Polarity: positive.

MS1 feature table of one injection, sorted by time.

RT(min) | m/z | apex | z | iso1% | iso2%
15.76 | 100.962 | 1.7e1 | - | - | -
15.77 | 648.641 | 4.7e1 | - | - | -
15.77 | 607.607 | 3.8e1 | - | - | -
15.77 | 510.502 | 3.5e1 | - | - | -
15.77 | 563.542 | 3.0e1 | - | - | -
15.77 | 586.538 | 3.0e1 | - | - | -
15.77 | 570.593 | 3.0e1 | - | - | -
15.77 | 561.513 | 2.3e1 | - | - | -
15.77 | 559.502 | 1.8e1 | - | - | -
15.77 | 716.728 | 1.7e1 | - | - | -
15.77 | 557.482 | 1.1e1 | - | - | -
15.77 | 715.699 | 1.1e1 | - | - | -
15.77 | 215.129 | 9.1e0 | - | - | -
15.78 | 664.679 | 3.9e1 | - | - | -
15.78 | 678.691 | 3.4e1 | - | - | -
15.78 | 577.560 | 3.1e1 | - | - | -
15.78 | 520.477 | 2.8e1 | - | - | -
15.78 | 102.130 | 2.1e1 | - | - | -
15.78 | 656.628 | 1.8e1 | - | - | -
15.78 | 157.086 | 1.1e1 | - | - | -
15.78 | 313.912 | 1.1e1 | - | - | -
15.79 | 397.213 | 3.2e1 | - | - | -
15.79 | 686.659 | 2.8e1 | - | - | -
15.79 | 115.969 | 2.2e1 | - | - | -
15.79 | 468.452 | 1.3e1 | - | - | -
15.80 | 610.633 | 4.3e1 | - | - | -
15.80 | 605.600 | 3.0e1 | - | - | -
15.80 | 627.573 | 1.9e1 | - | - | -
15.80 | 110.019 | 1.2e1 | - | - | -
15.80 | 630.603 | 4.2e1 | - | - | -
15.80 | 589.560 | 2.7e1 | - | - | -
15.80 | 654.589 | 2.5e1 | - | - | -
15.80 | 286.908 | 1.2e1 | - | - | -
15.80 | 516.453 | 6.8e0 | - | - | -
15.81 | 644.622 | 3.8e1 | - | - | -
15.81 | 652.656 | 3.5e1 | - | - | -
15.81 | 563.533 | 3.1e1 | - | - | -
15.81 | 533.496 | 2.3e1 | - | - | -
15.82 | 524.525 | 5.0e1 | - | - | -
15.82 | 650.657 | 4.6e1 | - | - | -
15.82 | 660.642 | 3.8e1 | - | - | -
15.82 | 702.690 | 2.7e1 | - | - | -
15.82 | 597.631 | 2.4e1 | - | - | -
15.82 | 670.629 | 2.3e1 | - | - | -
15.82 | 506.473 | 1.7e1 | - | - | -
15.82 | 117.963 | 1.0e1 | - | - | -
15.82 | 731.726 | 9.1e0 | - | - | -
15.82 | 363.272 | 6.1e0 | - | - | -
15.83 | 565.557 | 4.2e1 | - | - | -
15.83 | 534.508 | 4.1e1 | - | - | -
15.83 | 498.512 | 2.7e1 | 1 | 48 | -
15.83 | 508.280 | 1.7e1 | - | - | -
15.83 | 730.743 | 1.4e1 | - | - | -
15.83 | 505.443 | 1.1e1 | - | - | -
15.83 | 713.676 | 1.0e1 | - | - | -
15.84 | 186.985 | 3.6e1 | - | - | -
15.84 | 647.632 | 3.1e1 | - | - | -
15.84 | 546.507 | 2.8e1 | - | - | -
15.84 | 223.994 | 2.5e1 | - | - | -
15.84 | 541.566 | 2.1e1 | - | - | -
15.84 | 286.914 | 1.6e1 | - | - | -
15.85 | 182.966 | 4.3e1 | - | - | -
15.85 | 605.571 | 3.8e1 | - | - | -
15.85 | 633.614 | 3.4e1 | - | - | -
15.85 | 628.570 | 3.3e1 | - | - | -
15.85 | 700.667 | 2.6e1 | - | - | -
15.85 | 532.488 | 2.4e1 | - | - | -
15.85 | 482.470 | 2.0e1 | - | - | -
15.85 | 112.090 | 1.8e1 | - | - | -
15.86 | 536.528 | 4.6e1 | - | - | -
15.86 | 496.494 | 2.5e1 | - | - | -
15.86 | 653.646 | 2.2e1 | - | - | -
15.86 | 149.032 | 1.5e1 | - | - | -
15.86 | 385.240 | 9.1e0 | - | - | -
15.86 | 476.428 | 8.1e0 | - | - | -
15.86 | 587.547 | 2.5e1 | - | - | -
15.86 | 693.663 | 2.2e1 | - | - | -
15.86 | 732.747 | 1.8e1 | - | - | -
15.87 | 616.583 | 4.6e1 | - | - | -
15.87 | 603.570 | 3.5e1 | - | - | -
15.87 | 665.676 | 2.6e1 | - | - | -
15.87 | 680.713 | 2.4e1 | - | - | -
15.87 | 142.993 | 2.2e1 | - | - | -
15.87 | 612.546 | 2.0e1 | - | - | -
15.87 | 544.495 | 1.6e1 | - | - | -
15.87 | 748.748 | 1.0e1 | - | - | -
15.88 | 548.522 | 5.0e1 | - | - | -
15.88 | 692.691 | 3.2e1 | - | - | -
15.88 | 644.632 | 3.1e1 | - | - | -
15.88 | 245.890 | 2.9e1 | - | - | -
15.88 | 520.488 | 2.5e1 | - | - | -
15.88 | 643.603 | 2.4e1 | - | - | -
15.88 | 575.534 | 2.2e1 | - | - | -
15.88 | 928.260 | 1.2e1 | - | - | -
15.89 | 551.543 | 3.3e1 | - | - | -
15.89 | 637.651 | 2.9e1 | - | - | -
15.89 | 547.518 | 2.2e1 | - | - | -
15.89 | 115.967 | 1.8e1 | - | - | -
15.89 | 629.576 | 1.8e1 | - | - | -
15.89 | 224.995 | 1.0e1 | - | - | -
